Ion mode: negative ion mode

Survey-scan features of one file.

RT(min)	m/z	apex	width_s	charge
18.81	510.638	7.1e0	12	-
18.81	512.643	3.0e0	7	-
18.82	148.901	1.1e1	9	-
18.82	563.636	5.1e0	9	-
18.84	218.834	1.7e1	15	-
18.84	142.900	1.1e1	14	-
18.84	306.880	9.1e0	13	-
18.86	214.826	1.1e1	8	-
18.86	436.803	4.1e0	6	-
18.87	305.873	1.3e1	10	-
18.87	148.901	1.1e1	9	-
18.87	420.786	7.1e0	15	-
18.87	507.728	5.1e0	10	-
18.89	102.949	1.4e1	10	-
18.89	187.949	7.3e0	12	-
18.89	532.722	6.1e0	10	-
18.91	296.792	1.8e1	7	-
18.93	146.938	1.3e1	9	-
18.96	352.861	1.7e1	7	-
18.96	344.866	1.1e1	13	-
18.96	292.801	4.7e0	6	-
18.98	240.869	1.4e1	8	-
18.99	448.676	1.2e1	6	-
18.99	316.867	8.1e0	7	-
19.01	360.714	1.0e1	9	-
19.03	148.900	1.1e1	4	-
19.04	364.723	1.3e1	8	-
19.06	310.791	1.5e1	10	-
19.06	143.897	1.2e1	18	-
19.08	628.637	7.1e0	7	-
19.08	187.942	6.1e0	6	-
19.08	237.872	4.6e0	5	-
19.08	468.790	4.1e0	6	-
19.10	188.883	6.7e0	18	-
19.10	455.767	6.1e0	9	-
19.10	183.015	5.1e0	8	-
19.10	321.745	3.4e0	7	-
19.11	365.729	1.2e1	11	-
19.13	259.830	1.1e1	12	-
19.15	217.826	1.1e1	7	-
